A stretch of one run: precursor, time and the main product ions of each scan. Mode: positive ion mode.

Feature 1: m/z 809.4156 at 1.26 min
127.0857 (rel. int. 161)
155.0806 (rel. int. 75)
224.1021 (rel. int. 91)
244.1648 (rel. int. 103)
281.1240 (rel. int. 98)
414.2349 (rel. int. 233)
493.2758 (rel. int. 80)
511.2866 (rel. int. 359)
568.3087 (rel. int. 148)
809.4134 (rel. int. 1000)

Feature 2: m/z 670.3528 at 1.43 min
110.0709 (rel. int. 1000)
195.0874 (rel. int. 596)
276.1460 (rel. int. 206)
290.1615 (rel. int. 262)
294.1564 (rel. int. 254)
308.1721 (rel. int. 496)
365.1932 (rel. int. 539)
464.2619 (rel. int. 404)
500.2466 (rel. int. 280)
670.3506 (rel. int. 388)

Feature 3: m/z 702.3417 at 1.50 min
86.0618 (rel. int. 273)
127.0894 (rel. int. 515)
155.0851 (rel. int. 376)
171.0805 (rel. int. 360)
212.1446 (rel. int. 296)
215.1192 (rel. int. 252)
226.1243 (rel. int. 382)
255.1515 (rel. int. 975)
312.1750 (rel. int. 1000)
554.3188 (rel. int. 266)

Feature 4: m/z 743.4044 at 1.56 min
129.1042 (rel. int. 71)
197.1319 (rel. int. 48)
204.1379 (rel. int. 116)
228.1020 (rel. int. 68)
229.1336 (rel. int. 86)
257.1293 (rel. int. 149)
261.1606 (rel. int. 112)
342.2203 (rel. int. 129)
356.1998 (rel. int. 70)
374.2109 (rel. int. 1000)

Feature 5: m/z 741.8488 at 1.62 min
84.0819 (rel. int. 76)
86.0612 (rel. int. 401)
127.0885 (rel. int. 630)
129.1042 (rel. int. 109)
155.0838 (rel. int. 172)
171.0793 (rel. int. 129)
189.0901 (rel. int. 1000)
190.0932 (rel. int. 104)
300.1250 (rel. int. 181)
428.1878 (rel. int. 73)

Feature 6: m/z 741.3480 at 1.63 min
86.0613 (rel. int. 465)
127.0886 (rel. int. 720)
129.1043 (rel. int. 130)
155.0840 (rel. int. 262)
171.0795 (rel. int. 160)
189.0902 (rel. int. 1000)
244.1337 (rel. int. 233)
300.1249 (rel. int. 159)
398.2117 (rel. int. 156)
399.2149 (rel. int. 192)

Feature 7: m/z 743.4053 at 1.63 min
129.1042 (rel. int. 78)
171.0793 (rel. int. 53)
204.1379 (rel. int. 117)
228.1020 (rel. int. 68)
229.1337 (rel. int. 83)
257.1292 (rel. int. 146)
261.1607 (rel. int. 109)
342.2201 (rel. int. 127)
356.1995 (rel. int. 60)
374.2109 (rel. int. 1000)

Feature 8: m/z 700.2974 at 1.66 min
171.0795 (rel. int. 616)
229.1227 (rel. int. 1000)
245.1003 (rel. int. 504)
268.1346 (rel. int. 331)
351.1734 (rel. int. 381)
408.1965 (rel. int. 989)
415.1736 (rel. int. 572)
472.1959 (rel. int. 651)
530.2388 (rel. int. 406)
636.3126 (rel. int. 483)

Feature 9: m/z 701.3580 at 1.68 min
127.0886 (rel. int. 302)
171.0793 (rel. int. 423)
187.1110 (rel. int. 1000)
229.1225 (rel. int. 415)
244.1338 (rel. int. 318)
343.2042 (rel. int. 528)
408.1964 (rel. int. 247)
409.1995 (rel. int. 330)
473.1978 (rel. int. 234)
637.3150 (rel. int. 250)

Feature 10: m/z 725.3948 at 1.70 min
86.0612 (rel. int. 1000)
143.0838 (rel. int. 328)
171.0794 (rel. int. 340)
212.1434 (rel. int. 447)
255.1501 (rel. int. 388)
284.1299 (rel. int. 338)
398.2115 (rel. int. 388)
425.2231 (rel. int. 647)
495.2657 (rel. int. 529)
538.2728 (rel. int. 808)

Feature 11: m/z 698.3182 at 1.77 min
86.0612 (rel. int. 992)
115.0883 (rel. int. 432)
127.0885 (rel. int. 1000)
143.1201 (rel. int. 557)
155.0838 (rel. int. 406)
171.0792 (rel. int. 736)
187.1109 (rel. int. 924)
300.1251 (rel. int. 461)
357.1833 (rel. int. 521)
414.2067 (rel. int. 519)

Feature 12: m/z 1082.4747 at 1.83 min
127.0861 (rel. int. 114)
171.0760 (rel. int. 78)
227.1024 (rel. int. 78)
268.1290 (rel. int. 67)
302.1346 (rel. int. 260)
397.1722 (rel. int. 99)
472.2032 (rel. int. 616)
593.2669 (rel. int. 174)
611.2776 (rel. int. 314)
1082.4718 (rel. int. 1000)

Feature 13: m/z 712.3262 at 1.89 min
127.0887 (rel. int. 159)
155.0840 (rel. int. 374)
187.1111 (rel. int. 678)
226.1229 (rel. int. 343)
341.1521 (rel. int. 706)
359.1633 (rel. int. 199)
398.1754 (rel. int. 280)
526.2366 (rel. int. 133)
566.2691 (rel. int. 193)
584.2795 (rel. int. 1000)

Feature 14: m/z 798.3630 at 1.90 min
127.0863 (rel. int. 120)
155.0813 (rel. int. 102)
229.1185 (rel. int. 160)
245.1133 (rel. int. 535)
302.1350 (rel. int. 207)
399.1883 (rel. int. 1000)
640.2935 (rel. int. 196)
642.2750 (rel. int. 165)
670.3036 (rel. int. 279)
798.3623 (rel. int. 412)

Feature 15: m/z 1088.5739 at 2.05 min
129.1021 (rel. int. 24)
171.0763 (rel. int. 40)
177.1022 (rel. int. 27)
226.1550 (rel. int. 48)
244.1656 (rel. int. 156)
286.1401 (rel. int. 21)
301.1873 (rel. int. 61)
396.2244 (rel. int. 23)
414.2352 (rel. int. 413)
618.3233 (rel. int. 1000)

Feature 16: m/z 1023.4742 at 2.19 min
155.0812 (rel. int. 107)
245.1131 (rel. int. 491)
302.1349 (rel. int. 184)
354.1773 (rel. int. 105)
399.1883 (rel. int. 656)
597.2995 (rel. int. 96)
607.2830 (rel. int. 202)
625.2932 (rel. int. 289)
670.3033 (rel. int. 408)
1023.4703 (rel. int. 1000)

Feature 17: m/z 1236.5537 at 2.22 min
127.0860 (rel. int. 53)
331.1610 (rel. int. 82)
501.2299 (rel. int. 150)
598.2837 (rel. int. 717)
655.3043 (rel. int. 225)
867.3839 (rel. int. 148)
924.4055 (rel. int. 92)
1108.4900 (rel. int. 65)
1218.5376 (rel. int. 76)
1236.5494 (rel. int. 1000)

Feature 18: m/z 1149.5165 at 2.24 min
127.0863 (rel. int. 76)
244.1290 (rel. int. 125)
414.1992 (rel. int. 200)
511.2505 (rel. int. 898)
568.2719 (rel. int. 207)
780.3511 (rel. int. 198)
837.3720 (rel. int. 107)
1021.4555 (rel. int. 68)
1131.5024 (rel. int. 71)
1149.5137 (rel. int. 1000)

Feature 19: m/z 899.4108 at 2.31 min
171.0762 (rel. int. 153)
189.0867 (rel. int. 135)
337.1503 (rel. int. 138)
371.1559 (rel. int. 286)
513.2293 (rel. int. 146)
541.2243 (rel. int. 685)
559.2349 (rel. int. 162)
711.3259 (rel. int. 397)
729.3018 (rel. int. 1000)
899.4072 (rel. int. 282)

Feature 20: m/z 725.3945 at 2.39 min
84.0819 (rel. int. 469)
86.0612 (rel. int. 217)
127.0886 (rel. int. 313)
129.1042 (rel. int. 285)
155.0838 (rel. int. 166)
171.0795 (rel. int. 249)
186.1268 (rel. int. 166)
356.1998 (rel. int. 496)
484.2607 (rel. int. 193)
725.4050 (rel. int. 1000)

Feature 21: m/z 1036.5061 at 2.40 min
169.1331 (rel. int. 177)
171.0760 (rel. int. 313)
301.1509 (rel. int. 154)
339.2025 (rel. int. 342)
367.1978 (rel. int. 275)
424.2199 (rel. int. 209)
497.2716 (rel. int. 273)
667.3405 (rel. int. 1000)
908.4462 (rel. int. 333)
1036.5072 (rel. int. 792)

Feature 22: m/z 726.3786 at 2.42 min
86.0982 (rel. int. 97)
171.0805 (rel. int. 73)
187.0912 (rel. int. 58)
187.1123 (rel. int. 562)
229.1353 (rel. int. 66)
244.1355 (rel. int. 109)
257.1311 (rel. int. 82)
342.2226 (rel. int. 53)
357.1312 (rel. int. 70)
357.1859 (rel. int. 1000)

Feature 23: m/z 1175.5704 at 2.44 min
171.0764 (rel. int. 103)
242.1137 (rel. int. 67)
244.1293 (rel. int. 287)
301.1512 (rel. int. 60)
311.1718 (rel. int. 51)
339.1664 (rel. int. 110)
388.1834 (rel. int. 170)
414.1988 (rel. int. 1000)
584.3035 (rel. int. 322)
592.2726 (rel. int. 70)

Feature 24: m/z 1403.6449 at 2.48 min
229.1182 (rel. int. 139)
399.1884 (rel. int. 66)
496.2400 (rel. int. 368)
553.2620 (rel. int. 75)
624.2675 (rel. int. 115)
851.3889 (rel. int. 59)
1150.4977 (rel. int. 57)
1175.5284 (rel. int. 52)
1247.5509 (rel. int. 306)
1403.6395 (rel. int. 1000)

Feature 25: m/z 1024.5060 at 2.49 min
171.0754 (rel. int. 363)
229.1177 (rel. int. 241)
242.1127 (rel. int. 300)
244.1284 (rel. int. 472)
339.1653 (rel. int. 182)
399.1882 (rel. int. 322)
414.1985 (rel. int. 1000)
415.1994 (rel. int. 665)
612.3170 (rel. int. 240)
897.4476 (rel. int. 200)

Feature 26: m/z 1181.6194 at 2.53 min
127.0860 (rel. int. 128)
155.0809 (rel. int. 82)
260.1236 (rel. int. 277)
283.1402 (rel. int. 61)
357.1764 (rel. int. 892)
368.2291 (rel. int. 74)
396.2249 (rel. int. 56)
414.1989 (rel. int. 242)
485.2348 (rel. int. 130)
655.3402 (rel. int. 1000)

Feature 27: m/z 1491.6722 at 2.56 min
245.1130 (rel. int. 151)
341.1454 (rel. int. 70)
399.1882 (rel. int. 229)
670.3036 (rel. int. 217)
694.3153 (rel. int. 64)
822.3715 (rel. int. 106)
1023.4715 (rel. int. 118)
1093.4890 (rel. int. 114)
1363.6097 (rel. int. 89)
1491.6674 (rel. int. 1000)

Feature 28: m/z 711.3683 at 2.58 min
127.0894 (rel. int. 315)
155.0851 (rel. int. 183)
183.1537 (rel. int. 237)
189.0915 (rel. int. 368)
256.1358 (rel. int. 85)
286.1079 (rel. int. 83)
286.1472 (rel. int. 1000)
341.2271 (rel. int. 107)
343.1700 (rel. int. 275)
553.3129 (rel. int. 92)

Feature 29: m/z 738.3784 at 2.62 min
127.0885 (rel. int. 110)
155.0839 (rel. int. 128)
171.0793 (rel. int. 124)
188.1061 (rel. int. 85)
215.1428 (rel. int. 639)
242.1181 (rel. int. 120)
272.1658 (rel. int. 213)
369.2204 (rel. int. 1000)
370.1795 (rel. int. 97)
610.3315 (rel. int. 312)

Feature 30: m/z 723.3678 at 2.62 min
116.0724 (rel. int. 112)
127.0887 (rel. int. 163)
143.0839 (rel. int. 213)
171.0795 (rel. int. 199)
173.0952 (rel. int. 132)
284.1302 (rel. int. 98)
286.1458 (rel. int. 476)
341.1523 (rel. int. 119)
399.1961 (rel. int. 1000)
456.2186 (rel. int. 332)

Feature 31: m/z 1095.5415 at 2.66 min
171.0764 (rel. int. 161)
242.1136 (rel. int. 146)
315.1665 (rel. int. 199)
339.1665 (rel. int. 150)
396.1881 (rel. int. 85)
485.2351 (rel. int. 1000)
556.2728 (rel. int. 78)
611.3139 (rel. int. 83)
967.4814 (rel. int. 122)
1095.5363 (rel. int. 694)

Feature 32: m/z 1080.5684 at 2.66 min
127.0862 (rel. int. 53)
183.1489 (rel. int. 56)
226.1550 (rel. int. 53)
244.1654 (rel. int. 157)
301.1874 (rel. int. 84)
414.2354 (rel. int. 462)
485.2704 (rel. int. 44)
542.2928 (rel. int. 93)
641.3607 (rel. int. 116)
1080.5630 (rel. int. 1000)

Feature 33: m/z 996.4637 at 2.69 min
127.0859 (rel. int. 142)
143.1172 (rel. int. 110)
155.0809 (rel. int. 106)
268.1289 (rel. int. 128)
373.1720 (rel. int. 242)
543.2410 (rel. int. 346)
624.2987 (rel. int. 97)
640.2941 (rel. int. 1000)
697.3149 (rel. int. 344)
996.4641 (rel. int. 702)

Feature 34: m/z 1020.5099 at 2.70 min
155.0827 (rel. int. 190)
169.1349 (rel. int. 185)
323.2115 (rel. int. 282)
351.2066 (rel. int. 246)
408.2293 (rel. int. 179)
497.2769 (rel. int. 222)
651.3534 (rel. int. 1000)
720.3752 (rel. int. 151)
892.4611 (rel. int. 346)
1020.5197 (rel. int. 855)

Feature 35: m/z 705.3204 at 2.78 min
86.0613 (rel. int. 353)
143.0839 (rel. int. 151)
171.0795 (rel. int. 475)
188.1064 (rel. int. 282)
260.1292 (rel. int. 1000)
290.1560 (rel. int. 153)
318.1514 (rel. int. 161)
418.2177 (rel. int. 229)
446.2130 (rel. int. 348)
577.2739 (rel. int. 297)

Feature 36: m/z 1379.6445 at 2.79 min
127.0863 (rel. int. 79)
189.0868 (rel. int. 71)
286.1403 (rel. int. 250)
456.2094 (rel. int. 102)
553.2626 (rel. int. 667)
610.2838 (rel. int. 188)
778.3733 (rel. int. 128)
835.3940 (rel. int. 207)
1094.5109 (rel. int. 61)
1379.6431 (rel. int. 1000)

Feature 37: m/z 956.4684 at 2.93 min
169.0968 (rel. int. 70)
171.0763 (rel. int. 140)
268.1292 (rel. int. 63)
311.1718 (rel. int. 81)
331.1610 (rel. int. 213)
339.1660 (rel. int. 151)
396.1878 (rel. int. 98)
483.2193 (rel. int. 76)
501.2291 (rel. int. 1000)
956.4631 (rel. int. 455)

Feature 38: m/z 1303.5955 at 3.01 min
171.0763 (rel. int. 74)
242.1136 (rel. int. 117)
285.1563 (rel. int. 67)
339.1666 (rel. int. 86)
388.1838 (rel. int. 129)
616.3092 (rel. int. 76)
898.4042 (rel. int. 168)
916.4153 (rel. int. 303)
1031.4781 (rel. int. 195)
1303.5885 (rel. int. 1000)

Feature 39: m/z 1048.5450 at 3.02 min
155.0813 (rel. int. 157)
339.1664 (rel. int. 192)
438.2349 (rel. int. 171)
493.2405 (rel. int. 269)
592.3085 (rel. int. 320)
649.3293 (rel. int. 188)
738.3760 (rel. int. 501)
748.3970 (rel. int. 177)
892.4489 (rel. int. 1000)
1048.5366 (rel. int. 905)

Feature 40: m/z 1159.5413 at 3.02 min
171.0756 (rel. int. 294)
242.1129 (rel. int. 453)
339.1654 (rel. int. 296)
388.1830 (rel. int. 336)
389.1861 (rel. int. 316)
756.3555 (rel. int. 312)
773.3647 (rel. int. 608)
774.3665 (rel. int. 841)
1033.4833 (rel. int. 1000)
1086.5081 (rel. int. 293)

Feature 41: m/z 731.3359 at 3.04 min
86.0613 (rel. int. 276)
127.0886 (rel. int. 553)
155.0841 (rel. int. 195)
171.0794 (rel. int. 221)
229.1378 (rel. int. 256)
260.1290 (rel. int. 547)
325.1570 (rel. int. 168)
375.1743 (rel. int. 132)
444.2334 (rel. int. 442)
472.2285 (rel. int. 1000)

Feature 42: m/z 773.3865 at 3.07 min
143.1180 (rel. int. 70)
155.0815 (rel. int. 50)
166.0533 (rel. int. 42)
199.1079 (rel. int. 70)
240.1347 (rel. int. 110)
263.1064 (rel. int. 337)
320.1280 (rel. int. 143)
353.1821 (rel. int. 66)
417.1809 (rel. int. 1000)
773.3839 (rel. int. 138)

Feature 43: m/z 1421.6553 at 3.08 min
127.0862 (rel. int. 51)
171.0762 (rel. int. 51)
244.1290 (rel. int. 84)
268.1292 (rel. int. 43)
414.1989 (rel. int. 127)
511.2515 (rel. int. 447)
568.2723 (rel. int. 130)
697.3181 (rel. int. 41)
1235.5844 (rel. int. 177)
1421.6476 (rel. int. 1000)

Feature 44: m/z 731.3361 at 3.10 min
86.0612 (rel. int. 279)
127.0886 (rel. int. 545)
155.0840 (rel. int. 205)
171.0794 (rel. int. 216)
229.1378 (rel. int. 251)
260.1290 (rel. int. 546)
268.1346 (rel. int. 129)
325.1570 (rel. int. 181)
444.2333 (rel. int. 452)
472.2285 (rel. int. 1000)

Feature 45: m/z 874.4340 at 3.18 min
127.0865 (rel. int. 31)
155.0814 (rel. int. 39)
166.0532 (rel. int. 38)
199.1079 (rel. int. 58)
263.1064 (rel. int. 304)
320.1281 (rel. int. 139)
341.1823 (rel. int. 44)
353.1823 (rel. int. 50)
417.1814 (rel. int. 1000)
874.4329 (rel. int. 101)

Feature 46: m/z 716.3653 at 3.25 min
86.0977 (rel. int. 43)
127.0886 (rel. int. 63)
155.0841 (rel. int. 64)
166.0562 (rel. int. 60)
199.1114 (rel. int. 76)
263.1112 (rel. int. 396)
320.1341 (rel. int. 150)
353.1889 (rel. int. 42)
417.1216 (rel. int. 46)
417.1894 (rel. int. 1000)

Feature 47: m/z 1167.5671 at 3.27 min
171.0763 (rel. int. 124)
185.0919 (rel. int. 55)
270.1091 (rel. int. 109)
331.1615 (rel. int. 216)
388.1842 (rel. int. 54)
501.2307 (rel. int. 1000)
572.2691 (rel. int. 70)
667.3420 (rel. int. 62)
1011.4747 (rel. int. 343)
1167.5668 (rel. int. 929)

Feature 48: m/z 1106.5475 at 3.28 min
329.1855 (rel. int. 122)
397.1769 (rel. int. 134)
525.3087 (rel. int. 165)
582.3314 (rel. int. 175)
622.3260 (rel. int. 119)
650.3222 (rel. int. 155)
778.3809 (rel. int. 159)
978.4985 (rel. int. 489)
1088.5194 (rel. int. 178)
1106.5581 (rel. int. 1000)

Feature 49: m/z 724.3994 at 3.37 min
86.0612 (rel. int. 457)
86.0976 (rel. int. 500)
127.0886 (rel. int. 1000)
155.0839 (rel. int. 683)
169.1364 (rel. int. 525)
171.0793 (rel. int. 460)
183.1523 (rel. int. 519)
254.1546 (rel. int. 391)
329.1890 (rel. int. 295)
724.4077 (rel. int. 881)

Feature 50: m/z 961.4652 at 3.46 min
171.0755 (rel. int. 274)
242.1126 (rel. int. 312)
243.1156 (rel. int. 130)
263.1052 (rel. int. 186)
417.1806 (rel. int. 627)
488.2533 (rel. int. 135)
489.2554 (rel. int. 135)
718.3224 (rel. int. 131)
757.3546 (rel. int. 302)
961.4615 (rel. int. 1000)

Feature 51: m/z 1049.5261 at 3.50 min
127.0857 (rel. int. 236)
171.0756 (rel. int. 189)
215.1383 (rel. int. 292)
272.1601 (rel. int. 249)
284.1237 (rel. int. 214)
525.3023 (rel. int. 193)
526.3057 (rel. int. 185)
651.3165 (rel. int. 204)
779.3751 (rel. int. 263)
922.4700 (rel. int. 1000)

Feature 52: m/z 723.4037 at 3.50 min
86.0612 (rel. int. 302)
86.0976 (rel. int. 303)
127.0885 (rel. int. 771)
155.0839 (rel. int. 502)
169.1364 (rel. int. 377)
171.0792 (rel. int. 229)
215.1428 (rel. int. 1000)
272.1657 (rel. int. 454)
470.2699 (rel. int. 250)
527.2922 (rel. int. 547)

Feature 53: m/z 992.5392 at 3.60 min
127.0875 (rel. int. 245)
155.0827 (rel. int. 156)
183.1509 (rel. int. 114)
187.1095 (rel. int. 266)
268.1323 (rel. int. 104)
357.1808 (rel. int. 275)
454.2348 (rel. int. 941)
511.2562 (rel. int. 417)
778.4178 (rel. int. 125)
992.5449 (rel. int. 1000)

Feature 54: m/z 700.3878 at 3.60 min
86.0613 (rel. int. 242)
86.0978 (rel. int. 208)
143.0840 (rel. int. 101)
171.0796 (rel. int. 229)
185.1683 (rel. int. 234)
213.1639 (rel. int. 164)
270.1869 (rel. int. 389)
318.1360 (rel. int. 1000)
355.2774 (rel. int. 147)
530.2717 (rel. int. 96)

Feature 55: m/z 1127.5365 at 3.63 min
225.0871 (rel. int. 80)
226.1551 (rel. int. 70)
244.1657 (rel. int. 162)
301.1877 (rel. int. 81)
397.1364 (rel. int. 208)
414.2357 (rel. int. 521)
482.2243 (rel. int. 71)
567.2413 (rel. int. 119)
731.4078 (rel. int. 106)
1127.5350 (rel. int. 1000)

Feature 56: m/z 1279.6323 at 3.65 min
127.0859 (rel. int. 230)
155.0807 (rel. int. 100)
171.0757 (rel. int. 92)
229.1330 (rel. int. 98)
268.1287 (rel. int. 74)
325.1498 (rel. int. 106)
444.2239 (rel. int. 281)
472.2183 (rel. int. 1000)
587.2817 (rel. int. 970)
1279.6288 (rel. int. 76)

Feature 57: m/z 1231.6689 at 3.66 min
127.0858 (rel. int. 227)
155.0807 (rel. int. 190)
171.0756 (rel. int. 230)
189.0862 (rel. int. 118)
229.1540 (rel. int. 321)
286.1758 (rel. int. 222)
318.1435 (rel. int. 97)
539.3178 (rel. int. 1000)
726.3395 (rel. int. 261)
1043.4744 (rel. int. 238)

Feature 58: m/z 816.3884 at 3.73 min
116.0714 (rel. int. 300)
155.0827 (rel. int. 378)
173.0937 (rel. int. 386)
263.1418 (rel. int. 627)
270.1478 (rel. int. 1000)
271.1510 (rel. int. 673)
417.2186 (rel. int. 825)
435.1931 (rel. int. 333)
529.2930 (rel. int. 318)
688.3381 (rel. int. 297)

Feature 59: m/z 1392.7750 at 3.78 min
127.0864 (rel. int. 73)
155.0813 (rel. int. 67)
183.1490 (rel. int. 92)
229.1184 (rel. int. 256)
286.1403 (rel. int. 67)
496.2760 (rel. int. 73)
539.3188 (rel. int. 103)
578.3297 (rel. int. 107)
596.3403 (rel. int. 191)
824.4492 (rel. int. 1000)

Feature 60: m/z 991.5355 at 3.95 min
171.0768 (rel. int. 25)
217.2025 (rel. int. 21)
220.0972 (rel. int. 157)
353.2185 (rel. int. 148)
401.1354 (rel. int. 114)
489.2343 (rel. int. 1000)

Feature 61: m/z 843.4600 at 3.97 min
89.1073 (rel. int. 103)
171.0767 (rel. int. 46)
220.0972 (rel. int. 181)
221.1004 (rel. int. 75)
353.2183 (rel. int. 129)
354.2216 (rel. int. 92)
401.1355 (rel. int. 103)
402.1380 (rel. int. 90)
489.2339 (rel. int. 630)
490.2370 (rel. int. 1000)

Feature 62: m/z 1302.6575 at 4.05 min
171.0765 (rel. int. 166)
229.1549 (rel. int. 575)
260.1243 (rel. int. 68)
284.1613 (rel. int. 47)
286.1767 (rel. int. 98)
353.2181 (rel. int. 62)
399.2245 (rel. int. 1000)
577.2614 (rel. int. 61)
684.3540 (rel. int. 603)
726.3403 (rel. int. 46)

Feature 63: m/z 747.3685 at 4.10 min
86.0612 (rel. int. 323)
86.0976 (rel. int. 288)
120.0826 (rel. int. 396)
171.0793 (rel. int. 1000)
188.1064 (rel. int. 290)
260.1289 (rel. int. 377)
284.1662 (rel. int. 720)
415.2273 (rel. int. 658)
588.3263 (rel. int. 244)
616.3207 (rel. int. 432)

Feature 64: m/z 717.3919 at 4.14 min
86.0612 (rel. int. 620)
86.0976 (rel. int. 1000)
116.0723 (rel. int. 402)
143.0838 (rel. int. 380)
171.0793 (rel. int. 885)
173.0951 (rel. int. 421)
286.1455 (rel. int. 444)
582.8153 (rel. int. 821)
583.3174 (rel. int. 272)
717.3835 (rel. int. 233)

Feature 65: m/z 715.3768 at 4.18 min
86.0976 (rel. int. 204)
127.0885 (rel. int. 655)
155.0840 (rel. int. 452)
226.1227 (rel. int. 321)
263.1439 (rel. int. 1000)
320.1667 (rel. int. 465)
425.2593 (rel. int. 203)
453.2545 (rel. int. 423)
488.2595 (rel. int. 388)
545.2828 (rel. int. 852)

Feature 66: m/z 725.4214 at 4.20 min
86.0976 (rel. int. 164)
127.0886 (rel. int. 254)
155.0839 (rel. int. 240)
215.1428 (rel. int. 542)
229.1589 (rel. int. 317)
240.1388 (rel. int. 170)
272.1658 (rel. int. 187)
369.2204 (rel. int. 1000)
399.2321 (rel. int. 252)
725.4302 (rel. int. 181)

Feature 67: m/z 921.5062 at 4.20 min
127.0862 (rel. int. 230)
155.0812 (rel. int. 133)
183.1490 (rel. int. 128)
229.1548 (rel. int. 301)
268.1296 (rel. int. 102)
399.2254 (rel. int. 267)
496.2775 (rel. int. 1000)
553.2996 (rel. int. 435)
763.4357 (rel. int. 120)
921.5029 (rel. int. 685)

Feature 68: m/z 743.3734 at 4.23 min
86.0618 (rel. int. 215)
86.0981 (rel. int. 153)
127.0894 (rel. int. 539)
155.0851 (rel. int. 345)
171.0804 (rel. int. 273)
229.1392 (rel. int. 233)
272.1677 (rel. int. 587)
325.1591 (rel. int. 167)
444.2362 (rel. int. 418)
472.2311 (rel. int. 1000)

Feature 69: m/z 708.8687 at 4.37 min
86.0618 (rel. int. 326)
86.0981 (rel. int. 443)
169.1374 (rel. int. 406)
171.0803 (rel. int. 415)
270.1520 (rel. int. 353)
337.1952 (rel. int. 865)
365.1913 (rel. int. 394)
422.2151 (rel. int. 1000)
423.2181 (rel. int. 289)
483.2797 (rel. int. 390)

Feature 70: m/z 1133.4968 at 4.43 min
263.1390 (rel. int. 498)
399.2242 (rel. int. 163)
415.0964 (rel. int. 823)
433.2086 (rel. int. 1000)
443.0907 (rel. int. 346)
472.2548 (rel. int. 204)
495.1691 (rel. int. 159)
513.1794 (rel. int. 664)
531.1899 (rel. int. 795)
603.3134 (rel. int. 287)

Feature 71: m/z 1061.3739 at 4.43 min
314.9964 (rel. int. 56)
332.0219 (rel. int. 130)
397.0854 (rel. int. 191)
398.0698 (rel. int. 124)
415.0957 (rel. int. 1000)
443.0902 (rel. int. 432)
495.1688 (rel. int. 155)
513.1789 (rel. int. 823)
531.1894 (rel. int. 992)
1043.3579 (rel. int. 69)

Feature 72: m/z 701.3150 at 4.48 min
86.0976 (rel. int. 748)
120.0825 (rel. int. 376)
127.0886 (rel. int. 445)
136.0779 (rel. int. 666)
171.0792 (rel. int. 460)
193.1004 (rel. int. 1000)
201.1268 (rel. int. 864)
270.1500 (rel. int. 586)
286.1457 (rel. int. 368)
336.1253 (rel. int. 644)

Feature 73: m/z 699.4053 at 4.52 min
86.0612 (rel. int. 497)
86.0976 (rel. int. 604)
120.0825 (rel. int. 255)
127.0885 (rel. int. 254)
143.0838 (rel. int. 254)
171.0794 (rel. int. 1000)
188.1062 (rel. int. 241)
270.1499 (rel. int. 670)
341.1882 (rel. int. 370)
529.3076 (rel. int. 675)

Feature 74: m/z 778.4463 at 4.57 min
127.0858 (rel. int. 444)
155.0806 (rel. int. 282)
183.1485 (rel. int. 292)
229.1542 (rel. int. 315)
286.1761 (rel. int. 268)
465.2820 (rel. int. 286)
493.2772 (rel. int. 441)
496.3132 (rel. int. 256)
550.2995 (rel. int. 331)
778.4464 (rel. int. 1000)

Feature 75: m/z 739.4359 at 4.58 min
127.0885 (rel. int. 75)
143.1201 (rel. int. 147)
155.0839 (rel. int. 115)
171.1157 (rel. int. 51)
229.1589 (rel. int. 562)
240.1386 (rel. int. 208)
258.1495 (rel. int. 77)
286.1819 (rel. int. 181)
339.2091 (rel. int. 78)
383.2366 (rel. int. 1000)

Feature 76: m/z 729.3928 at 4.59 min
86.0612 (rel. int. 360)
86.0976 (rel. int. 595)
120.0825 (rel. int. 412)
127.0885 (rel. int. 1000)
155.0839 (rel. int. 677)
169.1363 (rel. int. 616)
254.1545 (rel. int. 390)
419.2375 (rel. int. 366)
476.2594 (rel. int. 396)
507.3019 (rel. int. 269)

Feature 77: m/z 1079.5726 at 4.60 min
229.1545 (rel. int. 275)
368.2290 (rel. int. 119)
396.2247 (rel. int. 117)
399.2242 (rel. int. 237)
511.2503 (rel. int. 151)
635.3494 (rel. int. 99)
653.3606 (rel. int. 199)
663.3441 (rel. int. 170)
681.3541 (rel. int. 255)
1079.5692 (rel. int. 1000)

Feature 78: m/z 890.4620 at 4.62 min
127.0860 (rel. int. 71)
171.0760 (rel. int. 125)
263.1388 (rel. int. 644)
320.1606 (rel. int. 113)
327.1665 (rel. int. 52)
341.1820 (rel. int. 84)
359.1922 (rel. int. 50)
433.2088 (rel. int. 1000)
458.2607 (rel. int. 60)
890.4573 (rel. int. 187)

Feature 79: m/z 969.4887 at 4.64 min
171.0764 (rel. int. 76)
229.1548 (rel. int. 615)
286.1402 (rel. int. 75)
286.1768 (rel. int. 109)
353.2185 (rel. int. 77)
399.2243 (rel. int. 1000)
458.1880 (rel. int. 68)
543.2769 (rel. int. 73)
571.2717 (rel. int. 119)
969.4849 (rel. int. 167)

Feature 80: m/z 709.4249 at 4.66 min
86.0612 (rel. int. 356)
86.0976 (rel. int. 809)
120.0826 (rel. int. 410)
127.0886 (rel. int. 1000)
155.0840 (rel. int. 705)
169.1365 (rel. int. 478)
171.0793 (rel. int. 298)
385.2525 (rel. int. 381)
442.2744 (rel. int. 310)
709.4348 (rel. int. 548)

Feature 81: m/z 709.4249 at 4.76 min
86.0976 (rel. int. 531)
127.0886 (rel. int. 1000)
155.0840 (rel. int. 821)
169.1365 (rel. int. 552)
197.1319 (rel. int. 239)
201.1271 (rel. int. 231)
254.1547 (rel. int. 388)
385.2526 (rel. int. 522)
442.2751 (rel. int. 498)
521.3178 (rel. int. 325)

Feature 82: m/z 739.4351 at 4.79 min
127.0894 (rel. int. 257)
143.1211 (rel. int. 248)
155.0851 (rel. int. 290)
171.0805 (rel. int. 243)
229.1604 (rel. int. 808)
230.1639 (rel. int. 370)
240.1405 (rel. int. 226)
286.1836 (rel. int. 227)
383.2395 (rel. int. 957)
384.2426 (rel. int. 1000)

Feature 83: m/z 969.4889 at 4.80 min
171.0763 (rel. int. 89)
229.1546 (rel. int. 604)
241.1183 (rel. int. 90)
286.1400 (rel. int. 72)
286.1766 (rel. int. 109)
353.2181 (rel. int. 56)
399.2244 (rel. int. 1000)
543.2770 (rel. int. 59)
571.2714 (rel. int. 93)
969.4899 (rel. int. 102)

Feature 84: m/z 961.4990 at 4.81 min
127.0863 (rel. int. 85)
155.0811 (rel. int. 102)
228.0980 (rel. int. 57)
263.1392 (rel. int. 572)
320.1609 (rel. int. 203)
396.1890 (rel. int. 50)
417.2145 (rel. int. 1000)
527.2831 (rel. int. 61)
545.2933 (rel. int. 58)
961.4993 (rel. int. 155)

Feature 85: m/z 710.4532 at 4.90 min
86.0976 (rel. int. 56)
87.0452 (rel. int. 249)
89.0609 (rel. int. 1000)
120.0825 (rel. int. 31)
131.0722 (rel. int. 52)
133.0880 (rel. int. 595)
175.0993 (rel. int. 42)
177.1152 (rel. int. 125)
181.1004 (rel. int. 41)
221.1423 (rel. int. 32)

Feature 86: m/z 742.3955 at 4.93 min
86.0612 (rel. int. 872)
86.0976 (rel. int. 1000)
127.0886 (rel. int. 523)
143.0838 (rel. int. 489)
143.1202 (rel. int. 410)
155.0840 (rel. int. 472)
171.0793 (rel. int. 988)
270.1500 (rel. int. 571)
656.8526 (rel. int. 445)
657.3527 (rel. int. 551)

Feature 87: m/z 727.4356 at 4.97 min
86.0614 (rel. int. 286)
86.0978 (rel. int. 255)
129.1044 (rel. int. 214)
171.0796 (rel. int. 240)
197.1687 (rel. int. 162)
302.1775 (rel. int. 1000)
313.1938 (rel. int. 255)
327.2096 (rel. int. 233)
398.2853 (rel. int. 372)
426.2807 (rel. int. 415)

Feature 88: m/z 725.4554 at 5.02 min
86.0978 (rel. int. 301)
228.1388 (rel. int. 1000)
270.1870 (rel. int. 727)
353.2255 (rel. int. 367)
381.2217 (rel. int. 478)
383.2738 (rel. int. 354)
398.2487 (rel. int. 581)
497.3186 (rel. int. 731)
511.3346 (rel. int. 293)
610.4057 (rel. int. 998)

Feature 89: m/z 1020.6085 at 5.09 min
169.0970 (rel. int. 104)
169.1333 (rel. int. 61)
197.1283 (rel. int. 69)
294.1819 (rel. int. 86)
396.2254 (rel. int. 61)
407.2665 (rel. int. 97)
481.3138 (rel. int. 76)
509.3087 (rel. int. 159)
512.3085 (rel. int. 1000)
1020.6068 (rel. int. 86)

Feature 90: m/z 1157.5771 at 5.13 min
120.0806 (rel. int. 190)
199.1077 (rel. int. 76)
227.1028 (rel. int. 187)
259.0927 (rel. int. 55)
324.1560 (rel. int. 73)
330.1814 (rel. int. 98)
374.1568 (rel. int. 225)
471.2088 (rel. int. 1000)
697.3045 (rel. int. 195)
1157.5726 (rel. int. 682)

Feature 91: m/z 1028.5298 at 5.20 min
120.0816 (rel. int. 310)
227.1058 (rel. int. 114)
245.1157 (rel. int. 453)
246.1190 (rel. int. 120)
330.1846 (rel. int. 120)
342.1696 (rel. int. 1000)
343.1728 (rel. int. 412)
568.2686 (rel. int. 120)
569.2711 (rel. int. 133)
688.3819 (rel. int. 124)

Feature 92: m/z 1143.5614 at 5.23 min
120.0803 (rel. int. 105)
201.1229 (rel. int. 102)
227.1024 (rel. int. 90)
245.1129 (rel. int. 361)
298.1398 (rel. int. 120)
341.1823 (rel. int. 80)
342.1659 (rel. int. 1000)
568.2628 (rel. int. 291)
802.3979 (rel. int. 109)
1143.5659 (rel. int. 397)

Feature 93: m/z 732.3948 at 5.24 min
86.0612 (rel. int. 226)
86.0976 (rel. int. 436)
120.0826 (rel. int. 679)
132.0675 (rel. int. 200)
143.0838 (rel. int. 214)
171.0793 (rel. int. 1000)
284.1662 (rel. int. 847)
415.2276 (rel. int. 825)
573.3514 (rel. int. 234)
601.3465 (rel. int. 402)

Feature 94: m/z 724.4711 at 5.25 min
87.0452 (rel. int. 260)
89.0608 (rel. int. 1000)
101.0611 (rel. int. 27)
117.0926 (rel. int. 26)
131.0721 (rel. int. 52)
133.0878 (rel. int. 638)
147.1038 (rel. int. 27)
175.0993 (rel. int. 41)
177.1150 (rel. int. 135)
221.1421 (rel. int. 37)

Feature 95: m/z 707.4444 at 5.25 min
86.0618 (rel. int. 195)
86.0981 (rel. int. 116)
87.0458 (rel. int. 231)
89.0546 (rel. int. 150)
89.0615 (rel. int. 1000)
133.0887 (rel. int. 555)
170.0639 (rel. int. 116)
171.0803 (rel. int. 145)
215.0868 (rel. int. 207)
318.1378 (rel. int. 573)

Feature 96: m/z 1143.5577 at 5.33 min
201.1232 (rel. int. 99)
207.1127 (rel. int. 71)
227.1025 (rel. int. 88)
245.1131 (rel. int. 403)
298.1400 (rel. int. 87)
342.1660 (rel. int. 1000)
568.2622 (rel. int. 301)
576.3041 (rel. int. 67)
802.3973 (rel. int. 183)
1143.5604 (rel. int. 384)

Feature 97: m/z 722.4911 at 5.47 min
86.0976 (rel. int. 87)
87.0453 (rel. int. 204)
89.0610 (rel. int. 1000)
101.0612 (rel. int. 54)
103.0769 (rel. int. 56)
120.0826 (rel. int. 70)
127.0887 (rel. int. 45)
133.0881 (rel. int. 652)
147.1040 (rel. int. 79)
177.1152 (rel. int. 116)

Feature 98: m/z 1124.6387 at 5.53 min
120.0806 (rel. int. 143)
217.1337 (rel. int. 129)
245.1287 (rel. int. 143)
342.1815 (rel. int. 242)
427.2711 (rel. int. 131)
455.2659 (rel. int. 244)
583.3246 (rel. int. 455)
781.4595 (rel. int. 442)
926.4969 (rel. int. 1000)
1124.6300 (rel. int. 283)

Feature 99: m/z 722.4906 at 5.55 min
86.0983 (rel. int. 99)
87.0459 (rel. int. 190)
89.0546 (rel. int. 165)
89.0616 (rel. int. 1000)
110.0737 (rel. int. 73)
120.0835 (rel. int. 71)
133.0763 (rel. int. 82)
133.0889 (rel. int. 638)
147.1050 (rel. int. 65)
177.1164 (rel. int. 141)

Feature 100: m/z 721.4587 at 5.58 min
84.0819 (rel. int. 90)
86.0976 (rel. int. 111)
87.0453 (rel. int. 244)
89.0610 (rel. int. 1000)
101.0612 (rel. int. 52)
120.0826 (rel. int. 86)
129.1042 (rel. int. 74)
133.0880 (rel. int. 562)
147.1040 (rel. int. 43)
177.1152 (rel. int. 82)

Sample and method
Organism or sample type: Burkholderia
Mass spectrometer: Orbitrap ID-X
Medium: 2S4G
Extract: XAD resin
Method: Orbitrap ID-X LC-MS/MS
Study: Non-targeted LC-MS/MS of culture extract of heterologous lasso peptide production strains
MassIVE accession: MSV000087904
